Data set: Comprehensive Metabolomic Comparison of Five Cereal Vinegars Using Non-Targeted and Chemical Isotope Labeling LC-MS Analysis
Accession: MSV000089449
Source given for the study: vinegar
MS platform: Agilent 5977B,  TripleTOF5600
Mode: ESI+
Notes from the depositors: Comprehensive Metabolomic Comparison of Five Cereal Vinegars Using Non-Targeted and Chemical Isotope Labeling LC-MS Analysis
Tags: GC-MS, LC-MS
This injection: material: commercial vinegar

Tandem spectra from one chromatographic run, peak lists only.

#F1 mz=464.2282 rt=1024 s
30-100%:
446.206; 428.202; 367.199; 326.102; 149.100; 149.032; 120.088
5-30%:
237.110; 180.062; 144.104; 86.098

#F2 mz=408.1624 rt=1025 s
30-100%:
391.121; 390.158; 309.189; 196.093; 149.018
5-30%:
313.103; 309.197; 295.169; 265.195; 263.149; 244.101; 244.090; 192.108; 181.046; 180.100; 125.058; 70.065
0-5%:
79.057

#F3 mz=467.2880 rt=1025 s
30-100%:
324.216; 257.184; 211.146; 183.147; 144.101; 70.067
5-30%:
449.216; 353.155; 324.240; 86.098; 72.085
0-5%:
274.126

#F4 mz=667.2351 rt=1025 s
30-100%:
649.267; 442.170; 429.088; 427.140; 423.206; 340.998; 189.045
5-30%:
649.348; 536.308; 442.143; 138.050

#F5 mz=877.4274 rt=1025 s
30-100%:
877.430; 506.243
5-30%:
859.288; 505.242; 489.267; 359.165; 261.121; 205.050

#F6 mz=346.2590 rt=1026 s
30-100%:
346.263; 60.046
5-30%:
282.004; 258.080; 252.086; 237.094; 215.140; 192.102; 160.133; 155.106; 150.094; 131.078
0-5%:
328.110; 234.123

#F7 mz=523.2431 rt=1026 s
30-100%:
487.147; 433.164; 398.149; 332.159; 267.014; 188.080
5-30%:
352.167; 261.152; 231.082; 70.067

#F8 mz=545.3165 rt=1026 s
30-100%:
545.317; 144.104
5-30%:
527.266; 500.262; 500.238; 499.271; 499.176; 430.250; 292.176; 292.156; 287.188; 145.102; 136.077
0-5%:
409.159; 382.122; 301.153; 292.194; 173.086; 142.121

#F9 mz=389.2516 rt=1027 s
30-100%:
389.252; 356.068; 268.000; 267.002
5-30%:
268.020; 265.028; 251.964; 248.997; 244.140; 241.089; 239.156; 208.140; 207.033; 165.964
0-5%:
282.050; 266.014; 207.041; 162.089; 121.065; 73.049; 73.044

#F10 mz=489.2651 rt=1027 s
30-100%:
489.267
5-30%:
471.208; 372.175; 215.115
0-5%:
193.087; 120.076; 72.084; 70.067

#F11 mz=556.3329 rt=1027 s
30-100%:
425.229; 425.216; 407.242; 407.220; 397.262; 397.238; 379.234; 197.128; 86.104; 86.098
5-30%:
510.160; 389.173; 379.218; 325.172; 312.176; 294.137; 245.179; 228.118; 225.129; 173.134; 155.121; 155.107; 130.070

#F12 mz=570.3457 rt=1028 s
30-100%:
439.255; 411.270; 326.178; 291.172; 245.172; 144.109; 86.097
5-30%:
267.093; 266.106; 227.165; 198.976; 188.072; 140.072; 86.104; 70.067
0-5%:
72.081

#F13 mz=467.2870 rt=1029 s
30-100%:
144.104
5-30%:
449.181; 324.232; 324.216; 250.190; 215.058; 183.152; 70.066

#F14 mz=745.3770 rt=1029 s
30-100%:
745.378; 727.322; 279.135
5-30%:
727.289; 727.206; 467.250; 467.231; 439.259; 354.171; 86.098

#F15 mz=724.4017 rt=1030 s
30-100%:
724.392; 559.330
5-30%:
706.219; 559.298; 531.335; 531.316; 446.257; 446.230; 418.254; 401.218; 363.162; 333.164; 299.174; 233.158; 228.138; 186.090
0-5%:
706.329; 305.150

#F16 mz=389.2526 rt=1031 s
30-100%:
389.253
5-30%:
356.073; 268.004; 267.989; 266.999; 251.966; 250.960; 207.037
0-5%:
371.278; 317.244; 317.230; 257.123; 253.113; 251.958; 235.109; 210.095; 185.046; 151.080; 79.060; 73.049

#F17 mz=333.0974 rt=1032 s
30-100%:
261.096; 230.115; 181.051; 151.037
5-30%:
251.094; 243.093; 202.127; 185.111; 181.039; 98.054
0-5%:
157.103; 77.043

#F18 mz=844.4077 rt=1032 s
30-100%:
844.416; 378.166
5-30%:
711.396; 439.281; 281.117; 245.131; 217.131
0-5%:
360.151; 147.099

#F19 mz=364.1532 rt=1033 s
30-100%:
364.157; 346.138; 198.089
5-30%:
346.162; 329.106; 318.159; 293.210; 275.202; 248.168; 199.103; 198.109; 182.056; 181.044; 153.125; 129.066; 107.051; 103.053; 95.085; 79.056
0-5%:
177.121; 131.055; 105.062; 55.057

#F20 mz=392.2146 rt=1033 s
30-100%:
374.143; 150.027; 149.023; 120.081
5-30%:
356.129; 278.127; 219.146; 203.142; 183.107
0-5%:
271.000; 167.030; 136.074; 105.069; 71.083

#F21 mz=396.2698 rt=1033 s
30-100%:
396.269
5-30%:
350.123; 221.130; 152.106; 72.082
0-5%:
350.192; 307.098; 306.024; 279.180; 279.166; 275.020; 265.157; 251.176; 221.959; 181.161; 180.108; 180.089; 166.120; 154.125; 154.114; 140.109; 138.088; 96.044; 91.057; 84.046; 69.069

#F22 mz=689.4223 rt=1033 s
30-100%:
671.285; 453.221; 350.190; 350.181; 350.156; 328.188
5-30%:
325.080; 86.098

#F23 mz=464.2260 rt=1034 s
30-100%:
446.211; 418.257; 418.231; 322.170; 265.111; 252.114; 244.088; 218.092; 205.085
5-30%:
446.245; 343.018; 319.205; 204.108; 173.060; 162.102; 143.078; 120.082

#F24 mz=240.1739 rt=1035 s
30-100%:
240.175; 170.095
5-30%:
194.128; 155.070; 134.886; 128.060; 92.048
0-5%:
154.059

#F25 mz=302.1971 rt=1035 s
30-100%:
238.177; 86.097
5-30%:
256.196; 256.180; 172.108; 143.079; 97.103; 91.058; 81.075; 77.041; 69.075; 55.058
0-5%:
156.066

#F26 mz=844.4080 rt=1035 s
30-100%:
378.171
5-30%:
844.407; 796.240; 711.378; 711.354; 354.171; 281.107; 245.125; 217.131
0-5%:
713.267; 467.237; 198.076

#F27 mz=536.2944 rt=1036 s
30-100%:
281.053; 147.070
5-30%:
519.123; 518.289; 518.212; 503.114; 503.087; 495.094; 415.043; 415.023; 341.014; 326.967; 279.082; 265.017; 248.990; 221.083; 73.047
0-5%:
155.080

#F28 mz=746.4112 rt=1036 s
30-100%:
562.190; 339.185; 213.117; 163.062
5-30%:
357.176

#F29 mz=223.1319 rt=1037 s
30-100%:
207.030; 190.999
5-30%:
189.023; 176.986; 164.981; 162.969; 160.951; 133.009; 132.921; 118.997; 73.047
0-5%:
188.974; 178.956; 175.978; 175.971; 160.985; 115.003; 75.027

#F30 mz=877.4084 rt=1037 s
30-100%:
877.398; 378.166
5-30%:
871.501; 744.352; 491.253; 387.175; 387.154; 281.110; 245.126; 240.101; 217.138
0-5%:
647.214; 500.252; 500.223; 405.177; 281.120; 120.085; 70.065

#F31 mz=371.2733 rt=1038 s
30-100%:
266.999; 250.962
5-30%:
355.073; 355.052; 339.034; 281.055; 265.026; 248.988; 222.939; 207.031; 178.964; 129.055; 73.048; 72.082
0-5%:
281.039; 268.974; 265.014; 192.978; 191.007; 133.013; 101.058; 86.099

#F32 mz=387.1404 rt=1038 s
30-100%:
387.146; 369.136; 369.097; 341.160; 323.119; 263.092; 250.075; 245.081; 238.978; 233.072; 233.058; 232.068; 231.063; 169.073; 161.054; 160.052; 157.064; 151.043; 149.052; 125.057; 107.052
5-30%:
337.094; 313.140; 219.107; 190.064; 167.072; 151.034; 137.052

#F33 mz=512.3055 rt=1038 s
30-100%:
494.132; 466.138; 353.166; 240.107
5-30%:
415.178; 353.183; 240.092; 238.091; 227.162; 219.068; 86.093

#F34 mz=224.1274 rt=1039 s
30-100%:
208.031; 192.001
5-30%:
190.031; 182.116; 165.983; 161.949; 134.011; 133.012; 118.993; 75.025
0-5%:
190.022; 80.047; 73.050; 53.041

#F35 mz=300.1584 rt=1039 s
30-100%:
284.054; 215.077; 186.093; 156.081; 152.107; 151.076; 134.099; 103.059; 91.056; 73.067
5-30%:
123.066; 119.049; 79.058

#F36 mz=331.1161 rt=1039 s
30-100%:
207.060; 151.039; 131.055
5-30%:
313.199; 271.069; 225.081; 215.066; 207.075; 186.074; 181.064; 167.973; 147.038; 146.043; 139.044; 121.083; 115.056; 98.994; 98.982; 91.056; 79.056; 77.047; 74.065; 55.057
0-5%:
201.106; 179.075; 159.085; 105.071

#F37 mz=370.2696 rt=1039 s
30-100%:
211.146; 183.151; 183.112; 160.132; 146.121; 86.096; 72.084; 70.070
5-30%:
370.273; 324.046; 273.210; 266.081; 257.191; 250.059; 225.066; 221.117; 197.132; 183.100; 153.997; 146.111; 84.049; 84.041; 69.077; 55.058
0-5%:
197.121; 110.058

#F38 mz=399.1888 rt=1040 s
30-100%:
381.248; 252.116
5-30%:
381.288; 358.119; 355.211; 309.105; 282.109; 271.138; 268.065; 255.117; 234.115; 206.115; 194.042; 190.121; 188.063; 91.057

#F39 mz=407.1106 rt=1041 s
30-100%:
389.210; 264.833; 263.161; 235.097; 229.103; 120.081; 72.084
5-30%:
371.333; 345.147; 304.112; 205.063; 86.092

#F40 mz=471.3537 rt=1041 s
30-100%:
340.208; 312.236; 227.147; 199.183; 86.097
5-30%:
411.239; 353.148; 245.183; 227.180; 227.164; 227.126; 192.070; 149.000

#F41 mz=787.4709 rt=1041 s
30-100%:
787.465
5-30%:
622.382; 509.305; 481.311; 299.169; 211.142; 183.149
0-5%:
784.945; 769.471; 594.399; 594.371; 577.360; 577.323; 464.243; 438.279; 412.258; 396.223; 384.252; 367.236; 325.187; 324.230; 279.172; 271.173; 254.149; 228.129; 186.087; 86.098; 70.067

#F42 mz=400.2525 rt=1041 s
30-100%:
287.165; 86.094
5-30%:
382.137; 354.139; 266.086; 258.106; 228.120; 207.110; 142.084; 140.075; 137.060; 120.082; 112.086; 85.060; 70.070
0-5%:
139.075

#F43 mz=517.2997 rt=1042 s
30-100%:
517.301; 471.222; 457.224; 344.164; 281.140; 86.097; 70.067
5-30%:
475.245; 362.168; 261.150; 233.130; 178.090; 144.099; 132.097; 128.058

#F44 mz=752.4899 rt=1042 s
30-100%:
752.484
5-30%:
411.281; 408.251; 383.274; 367.194; 298.174; 211.135; 183.151
0-5%:
734.273; 440.178; 429.277; 342.230; 324.226; 295.172; 280.150; 213.123; 70.065

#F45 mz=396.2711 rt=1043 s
30-100%:
396.274
5-30%:
378.260; 378.244; 238.144; 237.164; 225.165; 193.014; 180.101; 140.109; 138.089; 138.058; 86.099; 72.086
0-5%:
378.252; 350.177; 350.084; 265.153; 248.947; 247.062; 220.162; 176.067; 165.074; 163.008; 162.085; 145.069; 136.073; 127.057; 84.048

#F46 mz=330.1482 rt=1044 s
30-100%:
312.168; 284.147; 270.135; 270.120; 269.111; 190.070; 98.986
5-30%:
276.204; 268.132; 255.087; 244.130; 243.103; 209.116; 173.091; 159.104; 154.070; 114.948; 91.053
0-5%:
93.075

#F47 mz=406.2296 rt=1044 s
30-100%:
406.225; 388.139; 335.231; 299.055; 260.081; 235.104; 223.058; 205.084; 196.103; 187.078; 186.094; 161.064; 149.035; 145.058
5-30%:
353.240; 279.069; 183.078; 179.079; 175.072; 81.073; 70.070

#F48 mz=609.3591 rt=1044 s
30-100%:
466.265; 438.280; 353.183; 325.190; 144.101
5-30%:
591.207; 477.133; 426.111; 257.192; 240.104; 240.093; 223.070; 212.102; 212.082; 199.184; 167.084; 129.061; 86.098; 70.067
0-5%:
462.164; 129.071; 120.085

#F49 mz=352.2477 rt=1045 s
30-100%:
334.244; 334.224; 308.228; 290.208; 235.150; 86.099
5-30%:
290.228; 262.217; 262.203; 192.141; 179.131; 176.098; 164.097; 162.092; 147.084; 136.083; 122.062; 87.095; 70.075
0-5%:
176.111; 136.073

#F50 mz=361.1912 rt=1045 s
30-100%:
361.195
5-30%:
316.068; 307.181; 198.088; 181.068; 176.043; 170.085; 121.113; 120.080; 108.041
0-5%:
315.003; 254.089; 154.061; 149.070; 141.067; 136.112; 135.114; 123.113; 80.051; 69.074; 68.052

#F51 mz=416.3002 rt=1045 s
30-100%:
398.310; 398.283; 398.154; 324.171; 248.168; 223.141
5-30%:
226.137; 214.082; 211.126; 211.060; 110.053; 88.083; 88.076; 86.091; 81.068
